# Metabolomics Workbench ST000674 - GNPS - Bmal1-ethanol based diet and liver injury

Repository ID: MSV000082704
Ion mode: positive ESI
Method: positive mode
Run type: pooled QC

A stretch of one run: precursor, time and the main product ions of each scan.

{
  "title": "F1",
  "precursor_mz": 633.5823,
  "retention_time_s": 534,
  "peak_list": {"264.270": 1.000, "265.272": 0.785, "615.625": 0.365, "282.280": 0.152, "283.282": 0.125, "603.630": 0.089, "252.269": 0.087, "253.272": 0.064}
}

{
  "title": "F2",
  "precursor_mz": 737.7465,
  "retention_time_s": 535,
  "peak_list": {"737.748": 1.000, "88.114": 0.361, "632.632": 0.263, "650.645": 0.093, "264.267": 0.058, "604.531": 0.039, "438.363": 0.033, "439.377": 0.022, "437.355": 0.019, "720.520": 0.018}
}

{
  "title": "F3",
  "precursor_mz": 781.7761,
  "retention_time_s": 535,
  "peak_list": {"132.139": 1.000, "781.774": 0.689, "651.586": 0.239, "722.479": 0.185, "578.522": 0.149, "746.629": 0.132, "699.584": 0.113, "763.636": 0.093, "598.490": 0.089, "604.535": 0.085, "184.074": 0.081, "605.544": 0.074, "606.539": 0.058}
}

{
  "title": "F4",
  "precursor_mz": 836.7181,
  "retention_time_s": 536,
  "peak_list": {"836.721": 1.000, "575.504": 0.553, "801.697": 0.421, "577.519": 0.286, "184.074": 0.209, "563.463": 0.201, "777.592": 0.184, "819.703": 0.143, "545.458": 0.131, "547.471": 0.119, "651.526": 0.107, "653.608": 0.090, "549.484": 0.085, "759.588": 0.066}
}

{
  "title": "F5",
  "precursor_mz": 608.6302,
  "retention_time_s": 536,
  "peak_list": {"608.633": 1.000, "590.624": 0.256, "268.298": 0.215, "340.355": 0.113, "286.308": 0.046, "573.483": 0.043, "591.566": 0.036, "591.590": 0.033, "573.505": 0.029, "591.367": 0.027, "573.553": 0.023, "591.502": 0.022, "337.284": 0.018, "311.258": 0.016}
}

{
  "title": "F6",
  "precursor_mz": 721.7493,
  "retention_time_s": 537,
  "peak_list": {"686.615": 1.000, "604.538": 0.325, "704.627": 0.264, "721.748": 0.234, "424.386": 0.187, "422.367": 0.155, "422.335": 0.144, "421.336": 0.137, "337.276": 0.135, "423.382": 0.131, "339.288": 0.128, "340.291": 0.127, "338.279": 0.105, "88.113": 0.082}
}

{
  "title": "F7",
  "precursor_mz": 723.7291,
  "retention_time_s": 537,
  "peak_list": {"723.725": 1.000, "705.694": 0.556, "632.633": 0.503, "424.359": 0.321, "688.623": 0.224, "650.636": 0.189, "576.504": 0.186, "423.356": 0.168, "452.382": 0.148, "706.621": 0.117, "292.300": 0.108, "426.376": 0.100, "74.098": 0.099, "687.692": 0.098}
}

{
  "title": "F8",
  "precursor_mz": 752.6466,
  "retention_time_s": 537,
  "peak_list": {"577.517": 1.000, "752.652": 0.768, "711.372": 0.310, "102.129": 0.092, "549.485": 0.077, "88.114": 0.055, "74.097": 0.042}
}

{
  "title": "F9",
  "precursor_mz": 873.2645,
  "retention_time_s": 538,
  "peak_list": {"873.267": 1.000, "786.587": 0.586, "184.074": 0.134, "815.718": 0.129, "856.716": 0.095, "59.064": 0.081, "855.732": 0.071, "575.490": 0.069, "573.444": 0.057, "829.725": 0.051, "619.531": 0.047, "573.479": 0.044, "617.174": 0.042, "576.508": 0.041}
}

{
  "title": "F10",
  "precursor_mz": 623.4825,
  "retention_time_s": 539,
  "peak_list": {"269.226": 1.000, "355.258": 0.411, "324.296": 0.148, "605.623": 0.118, "213.164": 0.112, "323.306": 0.089, "283.282": 0.079, "282.276": 0.078, "119.082": 0.073, "605.591": 0.061, "540.261": 0.046}
}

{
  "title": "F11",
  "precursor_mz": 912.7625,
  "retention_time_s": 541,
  "peak_list": {"912.757": 1.000, "877.727": 0.392, "599.504": 0.171, "575.504": 0.157, "895.734": 0.143, "601.518": 0.125, "549.489": 0.092, "615.496": 0.075, "577.520": 0.061, "597.491": 0.050, "595.471": 0.038, "623.501": 0.036, "613.483": 0.031, "617.513": 0.029}
}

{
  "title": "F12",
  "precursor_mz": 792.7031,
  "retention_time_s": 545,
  "peak_list": {"651.532": 1.000, "792.697": 0.208, "575.500": 0.200, "184.073": 0.054, "603.527": 0.052, "88.114": 0.047}
}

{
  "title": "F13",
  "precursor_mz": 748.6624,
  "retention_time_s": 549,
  "peak_list": {"575.503": 1.000, "603.533": 0.385, "449.363": 0.327, "475.378": 0.295, "451.378": 0.271, "601.520": 0.267, "547.470": 0.214, "629.546": 0.206, "337.273": 0.198, "313.275": 0.191, "731.621": 0.139, "477.395": 0.139, "425.365": 0.115, "423.349": 0.080}
}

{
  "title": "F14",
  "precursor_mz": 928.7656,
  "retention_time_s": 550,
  "peak_list": {"928.764": 1.000, "601.513": 0.178, "893.723": 0.160, "577.518": 0.130, "911.730": 0.088, "603.533": 0.083, "629.477": 0.064, "870.691": 0.034, "655.498": 0.032, "631.494": 0.031, "339.289": 0.024, "575.506": 0.023, "875.727": 0.015, "607.492": 0.012}
}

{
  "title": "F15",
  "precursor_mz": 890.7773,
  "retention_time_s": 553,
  "peak_list": {"855.741": 1.000, "601.518": 0.670, "890.774": 0.667, "573.487": 0.481, "575.503": 0.312, "599.503": 0.191, "603.532": 0.157, "577.517": 0.152, "873.749": 0.150, "591.493": 0.101, "837.731": 0.083, "593.508": 0.043, "590.482": 0.043, "261.223": 0.042}
}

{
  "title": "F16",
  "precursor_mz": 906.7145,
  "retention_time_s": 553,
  "peak_list": {"429.088": 1.000, "647.505": 0.816, "355.071": 0.717, "649.519": 0.641, "341.018": 0.393, "430.088": 0.299, "281.051": 0.281, "221.085": 0.240, "871.748": 0.233, "889.697": 0.176, "561.446": 0.166, "577.518": 0.165, "633.507": 0.150, "356.071": 0.150}
}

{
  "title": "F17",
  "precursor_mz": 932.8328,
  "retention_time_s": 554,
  "peak_list": {"631.493": 1.000, "633.509": 0.982, "897.747": 0.752, "915.754": 0.618, "603.535": 0.607, "615.496": 0.562, "605.549": 0.546, "659.522": 0.327, "881.755": 0.300, "673.519": 0.282, "601.515": 0.226, "293.213": 0.221, "605.477": 0.200, "599.505": 0.179}
}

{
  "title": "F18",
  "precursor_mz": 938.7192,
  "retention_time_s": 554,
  "peak_list": {"903.738": 1.000, "577.516": 0.764, "601.517": 0.581, "921.749": 0.495, "617.512": 0.236, "639.496": 0.209, "625.521": 0.199, "575.501": 0.196, "623.505": 0.173, "621.483": 0.143, "591.499": 0.139, "599.501": 0.135, "665.513": 0.125, "641.515": 0.096}
}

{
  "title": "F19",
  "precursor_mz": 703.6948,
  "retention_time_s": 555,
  "peak_list": {"703.693": 1.000, "184.073": 0.206, "362.280": 0.039, "686.510": 0.024, "680.609": 0.022, "361.274": 0.020, "360.358": 0.015, "269.232": 0.010}
}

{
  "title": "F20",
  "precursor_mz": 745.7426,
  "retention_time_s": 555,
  "peak_list": {"604.537": 1.000, "745.744": 0.489, "88.114": 0.419, "197.079": 0.157, "728.564": 0.153, "728.602": 0.118, "601.517": 0.081, "491.411": 0.062, "603.541": 0.061, "686.589": 0.049}
}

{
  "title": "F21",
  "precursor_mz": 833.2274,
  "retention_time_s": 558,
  "peak_list": {"573.483": 1.000, "575.500": 0.957, "833.237": 0.869, "574.490": 0.563, "576.503": 0.509, "601.519": 0.501, "602.516": 0.360, "355.068": 0.113, "356.070": 0.112, "815.675": 0.074, "603.537": 0.070, "281.049": 0.048, "535.434": 0.045, "504.106": 0.042}
}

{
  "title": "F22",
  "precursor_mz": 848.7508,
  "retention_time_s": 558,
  "peak_list": {"830.734": 1.000, "761.586": 0.922, "603.533": 0.243, "575.494": 0.218, "264.268": 0.213, "577.516": 0.198, "760.579": 0.178, "502.496": 0.157, "184.074": 0.139, "589.515": 0.138, "549.474": 0.075, "561.485": 0.053, "831.729": 0.049, "549.441": 0.041}
}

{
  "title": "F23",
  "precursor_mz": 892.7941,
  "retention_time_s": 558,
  "peak_list": {"575.503": 1.000, "857.757": 0.973, "892.790": 0.726, "603.534": 0.607, "577.518": 0.502, "601.518": 0.483, "875.767": 0.361, "619.529": 0.208, "593.513": 0.103, "339.289": 0.068, "313.273": 0.050, "839.741": 0.045}
}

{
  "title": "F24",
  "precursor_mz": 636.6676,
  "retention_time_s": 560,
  "peak_list": {"636.661": 1.000, "601.518": 0.408, "618.654": 0.333, "339.289": 0.241, "337.274": 0.216, "268.300": 0.188, "619.527": 0.111, "368.388": 0.083, "619.631": 0.054, "286.309": 0.037, "264.272": 0.023, "263.236": 0.017}
}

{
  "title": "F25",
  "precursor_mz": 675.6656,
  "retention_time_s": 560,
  "peak_list": {"640.627": 1.000, "360.352": 0.155, "675.663": 0.107}
}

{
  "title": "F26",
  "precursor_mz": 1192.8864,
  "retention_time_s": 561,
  "peak_list": {"1192.885": 1.000, "623.502": 0.321, "764.520": 0.301, "570.390": 0.020}
}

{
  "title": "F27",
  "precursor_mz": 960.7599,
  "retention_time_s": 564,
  "peak_list": {"960.767": 1.000, "599.503": 0.227, "943.730": 0.094, "601.517": 0.082, "623.506": 0.067, "88.113": 0.066, "649.517": 0.049, "925.762": 0.045, "873.708": 0.038, "648.502": 0.037, "615.503": 0.029, "663.501": 0.026, "661.531": 0.024, "639.505": 0.021}
}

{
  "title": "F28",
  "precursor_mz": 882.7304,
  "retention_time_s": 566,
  "peak_list": {"882.727": 1.000, "623.503": 0.620, "88.114": 0.486, "537.451": 0.043, "865.686": 0.031}
}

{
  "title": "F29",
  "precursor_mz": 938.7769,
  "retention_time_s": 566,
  "peak_list": {"938.776": 1.000, "575.501": 0.282, "921.750": 0.254, "625.514": 0.093, "639.497": 0.081, "601.518": 0.079, "623.507": 0.068, "573.488": 0.060, "577.519": 0.058, "617.512": 0.055, "903.738": 0.052, "603.532": 0.048, "593.453": 0.037, "665.513": 0.035}
}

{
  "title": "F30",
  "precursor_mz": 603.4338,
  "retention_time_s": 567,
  "peak_list": {"603.443": 1.000, "197.081": 0.216, "571.420": 0.032, "575.445": 0.027, "585.431": 0.024, "585.410": 0.024, "237.116": 0.021, "265.254": 0.020, "507.345": 0.019, "521.369": 0.016, "247.254": 0.015, "163.147": 0.014, "175.148": 0.014, "407.367": 0.013}
}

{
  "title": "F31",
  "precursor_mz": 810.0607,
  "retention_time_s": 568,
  "peak_list": {"578.522": 1.000, "550.491": 0.979, "549.486": 0.414, "577.520": 0.337, "88.113": 0.061, "184.072": 0.048}
}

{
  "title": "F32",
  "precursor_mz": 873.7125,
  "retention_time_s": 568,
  "peak_list": {"873.719": 1.000, "786.601": 0.344, "184.073": 0.119, "617.514": 0.027, "602.523": 0.024, "758.577": 0.024, "577.524": 0.017, "591.497": 0.015}
}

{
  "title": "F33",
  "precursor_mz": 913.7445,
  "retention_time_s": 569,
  "peak_list": {"576.505": 1.000, "896.735": 0.573, "575.503": 0.531, "602.516": 0.418, "601.512": 0.301, "604.538": 0.234, "878.728": 0.220, "578.522": 0.217, "600.504": 0.215, "624.506": 0.152, "640.495": 0.126, "614.475": 0.105, "313.274": 0.100, "599.506": 0.094}
}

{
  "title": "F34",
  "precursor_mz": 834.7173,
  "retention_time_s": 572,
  "peak_list": {"575.501": 1.000, "834.716": 0.347, "577.517": 0.264, "603.533": 0.210, "817.692": 0.055, "561.450": 0.055}
}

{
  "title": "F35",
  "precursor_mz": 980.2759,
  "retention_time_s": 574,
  "peak_list": {"980.277": 1.000, "429.089": 0.134, "503.107": 0.104, "281.052": 0.097, "355.071": 0.095, "341.018": 0.049, "221.084": 0.039, "963.725": 0.039, "415.036": 0.023, "963.253": 0.017, "295.103": 0.016, "207.032": 0.013, "369.123": 0.010, "147.065": 0.009}
}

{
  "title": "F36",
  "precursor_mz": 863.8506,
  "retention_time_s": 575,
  "peak_list": {"604.529": 1.000, "603.526": 0.908, "602.520": 0.414, "552.505": 0.221, "606.545": 0.185, "605.542": 0.142, "576.509": 0.138, "846.720": 0.135, "863.850": 0.131, "578.515": 0.127, "577.509": 0.121, "601.517": 0.116, "551.500": 0.108, "550.488": 0.093}
}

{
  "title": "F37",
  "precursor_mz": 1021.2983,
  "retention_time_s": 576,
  "peak_list": {"1021.296": 1.000, "59.062": 0.035, "627.546": 0.017, "1002.868": 0.017, "577.531": 0.013, "575.514": 0.013, "102.132": 0.011, "575.492": 0.008, "625.514": 0.007}
}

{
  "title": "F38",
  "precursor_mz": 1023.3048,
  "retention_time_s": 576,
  "peak_list": {"1023.297": 1.000, "988.830": 0.041, "59.064": 0.040, "987.836": 0.023, "963.739": 0.015}
}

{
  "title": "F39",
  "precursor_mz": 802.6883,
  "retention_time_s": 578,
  "peak_list": {"802.687": 1.000, "784.753": 0.427, "575.503": 0.131, "264.269": 0.100, "184.073": 0.090, "502.498": 0.073, "481.423": 0.054, "577.515": 0.043, "529.424": 0.043, "601.515": 0.036, "505.421": 0.035, "503.409": 0.032, "535.471": 0.032, "561.489": 0.025}
}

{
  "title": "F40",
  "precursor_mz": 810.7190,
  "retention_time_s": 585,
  "peak_list": {"551.502": 1.000, "184.073": 0.443, "810.714": 0.270, "793.706": 0.078, "579.531": 0.076}
}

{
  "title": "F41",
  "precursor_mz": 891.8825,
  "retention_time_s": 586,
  "peak_list": {"578.521": 1.000, "577.518": 0.525, "576.506": 0.316, "874.755": 0.300, "618.518": 0.265, "891.883": 0.241, "604.537": 0.202, "592.500": 0.180, "575.502": 0.157, "116.145": 0.137, "856.743": 0.134, "617.511": 0.134, "603.533": 0.099, "546.457": 0.097}
}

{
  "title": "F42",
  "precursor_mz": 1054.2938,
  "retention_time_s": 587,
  "peak_list": {"1054.291": 1.000, "355.069": 0.189, "429.088": 0.108, "281.051": 0.088, "503.105": 0.084, "221.083": 0.052, "341.017": 0.038, "1037.264": 0.029, "415.037": 0.025, "577.123": 0.022, "295.103": 0.022, "207.032": 0.014, "369.121": 0.011, "266.998": 0.009}
}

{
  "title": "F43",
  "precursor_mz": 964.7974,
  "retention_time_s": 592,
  "peak_list": {"964.810": 1.000, "603.533": 0.209, "575.503": 0.137, "88.114": 0.125, "947.765": 0.079, "653.546": 0.076, "665.513": 0.041, "573.487": 0.041, "601.518": 0.033, "929.755": 0.024, "651.534": 0.023, "619.527": 0.016, "604.537": 0.016, "339.289": 0.015}
}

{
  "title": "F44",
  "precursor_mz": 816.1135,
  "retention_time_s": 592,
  "peak_list": {"184.074": 1.000, "577.517": 0.249, "549.488": 0.069, "543.449": 0.057, "519.433": 0.056, "185.077": 0.053}
}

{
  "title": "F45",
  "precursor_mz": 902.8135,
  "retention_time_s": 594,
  "peak_list": {"902.806": 1.000, "102.128": 0.233, "603.532": 0.117, "885.695": 0.082, "577.519": 0.063, "601.515": 0.046, "74.098": 0.038, "787.599": 0.037, "575.504": 0.036, "815.699": 0.035, "885.805": 0.023, "884.846": 0.020, "604.531": 0.016, "589.521": 0.016}
}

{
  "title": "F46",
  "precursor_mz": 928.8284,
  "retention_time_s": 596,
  "peak_list": {"928.824": 1.000, "102.129": 0.332, "911.714": 0.039, "74.099": 0.026, "601.521": 0.016, "910.848": 0.015, "599.505": 0.014}
}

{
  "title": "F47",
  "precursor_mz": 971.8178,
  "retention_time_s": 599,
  "peak_list": {"626.521": 1.000, "650.521": 0.638, "625.517": 0.579, "954.760": 0.395, "649.517": 0.319, "624.504": 0.206, "672.504": 0.182, "339.289": 0.142, "698.520": 0.116, "623.501": 0.114, "671.500": 0.082, "340.293": 0.070, "648.503": 0.066, "311.237": 0.054}
}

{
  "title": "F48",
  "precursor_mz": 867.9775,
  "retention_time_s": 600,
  "peak_list": {"607.557": 1.000, "608.560": 0.878, "606.553": 0.449, "579.526": 0.376, "578.520": 0.275, "580.532": 0.266, "605.549": 0.252, "88.112": 0.238, "850.727": 0.098, "89.116": 0.090, "577.523": 0.061, "565.498": 0.056, "523.477": 0.046, "521.453": 0.046}
}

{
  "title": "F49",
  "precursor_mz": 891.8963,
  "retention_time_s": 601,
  "peak_list": {"632.570": 1.000, "604.539": 0.870, "88.114": 0.491, "603.534": 0.360, "631.566": 0.359, "578.522": 0.156, "576.506": 0.152, "575.504": 0.102, "577.518": 0.098, "874.759": 0.078, "592.507": 0.072, "591.500": 0.048, "89.117": 0.047}
}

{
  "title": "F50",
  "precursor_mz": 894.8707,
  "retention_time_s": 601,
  "peak_list": {"549.487": 1.000, "623.503": 0.391, "621.488": 0.364, "877.728": 0.249, "311.239": 0.153, "595.472": 0.105, "649.519": 0.100, "575.503": 0.083, "293.227": 0.065, "573.488": 0.051, "313.275": 0.051, "577.519": 0.050}
}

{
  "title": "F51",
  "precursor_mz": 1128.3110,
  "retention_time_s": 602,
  "peak_list": {"1128.316": 1.000, "429.089": 0.131, "355.069": 0.115, "281.051": 0.046, "221.085": 0.038, "503.111": 0.037, "1111.289": 0.030, "341.018": 0.025, "295.104": 0.021, "369.123": 0.015, "577.126": 0.014, "415.038": 0.013, "926.738": 0.009, "207.032": 0.009}
}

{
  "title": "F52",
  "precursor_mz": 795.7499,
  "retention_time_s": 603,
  "peak_list": {"522.460": 1.000, "550.491": 0.730, "578.521": 0.577, "521.456": 0.533, "496.444": 0.459, "524.475": 0.364, "577.518": 0.215, "495.440": 0.205, "523.473": 0.178, "549.487": 0.166, "552.506": 0.098, "551.503": 0.041}
}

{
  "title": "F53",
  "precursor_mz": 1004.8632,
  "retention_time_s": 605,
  "peak_list": {"1004.858": 1.000, "102.129": 0.116, "100.114": 0.029, "88.113": 0.016, "575.487": 0.015, "74.098": 0.013, "615.528": 0.011, "846.741": 0.011, "603.535": 0.007, "577.529": 0.007}
}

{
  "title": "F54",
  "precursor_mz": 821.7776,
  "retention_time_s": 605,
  "peak_list": {"548.476": 1.000, "576.507": 0.904, "550.491": 0.816, "547.472": 0.543, "522.460": 0.522, "524.476": 0.477, "549.487": 0.428, "575.503": 0.393, "578.522": 0.380, "521.457": 0.299, "523.472": 0.280, "577.519": 0.155, "604.538": 0.141, "804.715": 0.072}
}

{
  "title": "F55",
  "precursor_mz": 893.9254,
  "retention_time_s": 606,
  "peak_list": {"578.520": 1.000, "577.521": 0.522, "806.570": 0.315, "620.537": 0.281, "579.525": 0.150, "580.526": 0.131, "619.532": 0.108, "611.610": 0.061, "88.114": 0.056, "858.710": 0.049, "594.507": 0.046}
}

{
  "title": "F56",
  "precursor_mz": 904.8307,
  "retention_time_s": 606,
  "peak_list": {"904.824": 1.000, "102.129": 0.207, "74.100": 0.057, "603.535": 0.043, "887.720": 0.028, "789.640": 0.022, "184.072": 0.019, "591.543": 0.018, "869.797": 0.018, "578.521": 0.017, "817.712": 0.015, "75.102": 0.015, "887.826": 0.013, "605.477": 0.011}
}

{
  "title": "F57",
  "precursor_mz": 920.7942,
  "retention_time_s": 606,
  "peak_list": {"575.503": 1.000, "647.503": 0.247, "623.503": 0.180, "903.742": 0.179, "599.502": 0.098, "577.519": 0.088, "649.519": 0.082, "621.488": 0.078, "311.237": 0.064, "313.275": 0.042}
}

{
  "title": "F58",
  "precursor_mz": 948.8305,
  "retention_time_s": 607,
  "peak_list": {"651.533": 1.000, "931.773": 0.952, "601.518": 0.703, "649.516": 0.594, "599.504": 0.411, "603.524": 0.294, "602.523": 0.286, "625.516": 0.209, "627.528": 0.093, "913.762": 0.078, "573.488": 0.074, "313.254": 0.069, "653.550": 0.064, "337.274": 0.063}
}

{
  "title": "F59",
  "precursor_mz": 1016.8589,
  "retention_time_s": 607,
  "peak_list": {"1016.849": 1.000, "627.534": 0.228, "999.690": 0.173, "88.113": 0.126, "998.689": 0.040, "999.806": 0.030, "550.489": 0.029, "575.492": 0.023, "548.472": 0.022, "601.521": 0.015}
}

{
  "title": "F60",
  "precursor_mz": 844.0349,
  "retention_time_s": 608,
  "peak_list": {"184.071": 1.000, "756.551": 0.474}
}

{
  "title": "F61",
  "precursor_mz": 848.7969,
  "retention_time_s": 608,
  "peak_list": {"577.510": 1.000, "575.497": 0.943, "576.507": 0.846, "551.495": 0.637, "550.492": 0.615, "574.492": 0.614, "549.482": 0.604, "548.476": 0.410, "603.527": 0.344, "831.736": 0.262, "602.523": 0.233, "573.489": 0.175, "547.473": 0.132, "579.527": 0.105}
}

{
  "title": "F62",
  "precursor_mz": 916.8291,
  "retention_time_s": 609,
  "peak_list": {"916.820": 1.000, "605.551": 0.375, "603.535": 0.222, "88.113": 0.128, "899.772": 0.070, "577.517": 0.024, "617.514": 0.021, "601.515": 0.017, "615.492": 0.016}
}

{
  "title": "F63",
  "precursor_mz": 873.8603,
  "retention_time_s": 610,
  "peak_list": {"576.504": 1.000, "575.501": 0.931, "856.745": 0.927, "600.505": 0.830, "602.520": 0.728, "574.490": 0.702, "601.519": 0.688, "599.502": 0.556, "573.487": 0.494, "578.521": 0.402, "577.518": 0.236, "838.737": 0.144, "604.539": 0.084, "263.238": 0.073}
}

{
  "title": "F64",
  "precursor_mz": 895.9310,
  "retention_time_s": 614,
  "peak_list": {"550.491": 1.000, "88.114": 0.939, "808.579": 0.816, "549.484": 0.703, "551.501": 0.695, "878.732": 0.558, "116.143": 0.510, "623.499": 0.503, "579.518": 0.424, "624.501": 0.347, "574.486": 0.328, "598.489": 0.301, "622.490": 0.286, "578.518": 0.262}
}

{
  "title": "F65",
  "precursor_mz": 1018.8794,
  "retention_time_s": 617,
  "peak_list": {"1018.877": 1.000, "1001.704": 0.162, "88.114": 0.160, "627.531": 0.031, "549.487": 0.020, "1000.698": 0.016, "576.500": 0.011, "629.546": 0.010, "604.533": 0.010, "577.530": 0.008, "1001.852": 0.008, "677.443": 0.008, "578.532": 0.008, "575.520": 0.008}
}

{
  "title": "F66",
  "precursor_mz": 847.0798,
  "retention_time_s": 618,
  "peak_list": {"575.504": 1.000, "549.488": 0.729, "573.482": 0.463, "577.519": 0.327, "547.476": 0.245, "601.520": 0.207, "523.463": 0.159, "547.456": 0.094, "829.728": 0.090, "579.536": 0.081, "551.489": 0.079, "551.514": 0.056, "605.557": 0.047, "603.533": 0.047}
}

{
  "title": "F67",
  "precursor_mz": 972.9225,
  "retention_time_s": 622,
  "peak_list": {"116.144": 1.000, "88.114": 0.560, "89.116": 0.119}
}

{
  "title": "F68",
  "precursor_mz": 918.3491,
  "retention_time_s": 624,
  "peak_list": {"918.352": 1.000, "613.890": 0.984, "614.895": 0.087, "612.884": 0.081}
}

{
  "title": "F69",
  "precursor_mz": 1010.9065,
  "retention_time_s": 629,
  "peak_list": {"1010.901": 1.000, "102.129": 0.369, "876.794": 0.051, "152.117": 0.020}
}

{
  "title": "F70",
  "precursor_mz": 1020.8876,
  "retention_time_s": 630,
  "peak_list": {"1020.895": 1.000, "1003.723": 0.194, "88.114": 0.127, "577.519": 0.126, "578.513": 0.095, "1003.753": 0.069, "578.537": 0.047, "961.734": 0.020}
}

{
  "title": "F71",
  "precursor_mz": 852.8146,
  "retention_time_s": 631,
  "peak_list": {"579.526": 1.000, "578.523": 0.853, "552.507": 0.366, "553.510": 0.358, "577.519": 0.245, "551.502": 0.115}
}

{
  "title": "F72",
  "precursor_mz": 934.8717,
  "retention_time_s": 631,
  "peak_list": {"934.871": 1.000, "102.129": 0.170, "74.099": 0.061, "75.103": 0.012}
}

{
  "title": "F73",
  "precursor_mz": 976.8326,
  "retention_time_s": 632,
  "peak_list": {"976.824": 1.000, "116.144": 0.313, "631.564": 0.174, "117.146": 0.090, "677.548": 0.053, "959.794": 0.041, "603.530": 0.037, "629.547": 0.037, "88.114": 0.022, "959.832": 0.018, "675.538": 0.017, "679.573": 0.017, "653.552": 0.016, "577.517": 0.015}
}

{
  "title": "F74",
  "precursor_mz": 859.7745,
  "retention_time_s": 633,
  "peak_list": {"577.518": 1.000, "859.770": 0.986, "603.535": 0.570, "575.500": 0.050, "579.529": 0.046}
}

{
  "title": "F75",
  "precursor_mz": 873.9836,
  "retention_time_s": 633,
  "peak_list": {"576.506": 1.000, "575.505": 0.663, "574.490": 0.626, "600.510": 0.536, "856.745": 0.455, "602.527": 0.439, "573.487": 0.316, "599.505": 0.245, "578.525": 0.155, "601.523": 0.146, "601.505": 0.097, "786.610": 0.094, "603.538": 0.065, "601.561": 0.047}
}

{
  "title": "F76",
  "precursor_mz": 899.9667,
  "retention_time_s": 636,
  "peak_list": {"602.519": 1.000, "600.505": 0.768, "882.760": 0.615, "601.518": 0.452, "578.522": 0.423, "599.504": 0.384, "577.519": 0.225, "626.521": 0.166, "604.540": 0.160, "576.507": 0.100, "603.534": 0.092, "625.520": 0.076, "812.612": 0.074, "864.754": 0.066}
}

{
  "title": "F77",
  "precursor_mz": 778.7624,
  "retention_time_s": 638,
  "peak_list": {"761.735": 1.000, "778.763": 0.255, "239.237": 0.128}
}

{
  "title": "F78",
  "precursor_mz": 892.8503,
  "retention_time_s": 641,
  "peak_list": {"593.540": 1.000, "592.537": 0.937, "605.540": 0.598, "604.538": 0.427, "591.530": 0.391, "619.555": 0.247, "618.550": 0.183, "578.521": 0.166, "579.523": 0.153, "603.534": 0.144, "577.514": 0.116, "590.522": 0.077, "875.794": 0.069, "617.550": 0.050}
}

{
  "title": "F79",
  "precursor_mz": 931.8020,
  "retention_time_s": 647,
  "peak_list": {"632.566": 1.000, "604.536": 0.754, "631.563": 0.733, "603.532": 0.565, "914.823": 0.248, "630.552": 0.175, "634.585": 0.145, "606.551": 0.087, "629.549": 0.083, "658.584": 0.077, "633.588": 0.061, "576.506": 0.052, "602.522": 0.049, "605.549": 0.046}
}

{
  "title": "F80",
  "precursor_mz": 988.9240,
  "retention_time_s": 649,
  "peak_list": {"988.921": 1.000, "102.129": 0.280, "88.114": 0.033}
}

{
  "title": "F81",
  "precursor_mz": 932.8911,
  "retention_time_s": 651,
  "peak_list": {"633.571": 1.000, "632.568": 0.863, "605.541": 0.547, "604.537": 0.522, "631.561": 0.401, "603.529": 0.277, "915.824": 0.172, "630.552": 0.153, "635.585": 0.132, "634.583": 0.110, "606.552": 0.100, "602.521": 0.095, "607.557": 0.092, "659.587": 0.067}
}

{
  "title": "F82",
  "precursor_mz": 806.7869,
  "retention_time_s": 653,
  "peak_list": {"789.767": 1.000, "184.073": 0.342, "806.788": 0.287, "267.268": 0.085, "519.472": 0.070}
}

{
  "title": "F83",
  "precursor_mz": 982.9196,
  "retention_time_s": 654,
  "peak_list": {"965.850": 1.000, "683.595": 0.990, "681.580": 0.524, "605.548": 0.447, "633.580": 0.436, "631.563": 0.403, "655.565": 0.396, "659.596": 0.336, "653.549": 0.255, "627.534": 0.165, "685.610": 0.155, "603.531": 0.150, "947.839": 0.129, "709.608": 0.094}
}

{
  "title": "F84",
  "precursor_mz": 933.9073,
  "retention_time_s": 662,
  "peak_list": {"634.584": 1.000, "633.581": 0.663, "604.539": 0.621, "632.570": 0.448, "603.535": 0.392, "606.554": 0.373, "660.601": 0.326, "631.566": 0.216, "605.550": 0.212, "578.523": 0.182, "636.602": 0.141, "659.596": 0.134, "576.507": 0.126, "577.519": 0.115}
}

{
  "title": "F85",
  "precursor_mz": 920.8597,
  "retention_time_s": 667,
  "peak_list": {"920.856": 1.000, "621.581": 0.268, "647.596": 0.215, "577.518": 0.181, "575.501": 0.153, "619.565": 0.138, "605.549": 0.109, "633.580": 0.068, "591.533": 0.066, "88.113": 0.047, "647.505": 0.028, "903.748": 0.027, "623.504": 0.026, "549.487": 0.018}
}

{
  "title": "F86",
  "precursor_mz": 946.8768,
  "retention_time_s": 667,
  "peak_list": {"946.873": 1.000, "647.596": 0.441, "603.534": 0.232, "88.114": 0.129, "673.613": 0.094, "575.502": 0.090, "601.518": 0.066, "649.611": 0.058, "675.628": 0.053, "619.567": 0.043, "631.564": 0.042, "645.583": 0.035, "633.581": 0.033, "577.517": 0.030}
}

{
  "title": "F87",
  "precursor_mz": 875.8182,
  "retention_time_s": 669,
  "peak_list": {"576.506": 1.000, "602.522": 0.847, "578.521": 0.672, "575.502": 0.564, "601.518": 0.438, "577.518": 0.393, "604.537": 0.373, "858.762": 0.205, "603.534": 0.198}
}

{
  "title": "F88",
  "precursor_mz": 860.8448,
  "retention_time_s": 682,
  "peak_list": {"860.835": 1.000, "561.559": 0.714, "563.575": 0.182, "561.490": 0.098, "601.520": 0.097, "563.505": 0.095, "587.577": 0.080, "575.501": 0.071, "578.525": 0.055, "589.586": 0.048, "587.504": 0.044, "577.519": 0.042, "589.515": 0.041, "559.544": 0.040}
}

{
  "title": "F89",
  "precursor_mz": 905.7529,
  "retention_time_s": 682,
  "peak_list": {"606.551": 1.000, "605.547": 0.675, "604.538": 0.595, "603.534": 0.291, "632.569": 0.221, "578.522": 0.186, "577.517": 0.120, "631.564": 0.096, "888.802": 0.066}
}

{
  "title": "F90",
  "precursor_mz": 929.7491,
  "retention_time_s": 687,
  "peak_list": {"630.552": 1.000, "629.549": 0.498, "602.522": 0.363, "632.567": 0.357, "604.536": 0.339, "912.804": 0.315, "601.518": 0.211, "603.534": 0.176, "631.565": 0.164, "628.537": 0.136, "606.553": 0.132, "605.546": 0.069, "627.533": 0.064, "656.568": 0.054}
}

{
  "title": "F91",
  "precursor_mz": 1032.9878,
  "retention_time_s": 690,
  "peak_list": {"1032.981": 1.000, "759.722": 0.106, "88.113": 0.098, "999.800": 0.034, "1015.976": 0.018, "733.621": 0.016, "184.074": 0.013, "577.508": 0.012, "687.620": 0.012, "687.662": 0.011, "1015.829": 0.011, "601.526": 0.011, "733.589": 0.010, "603.543": 0.010}
}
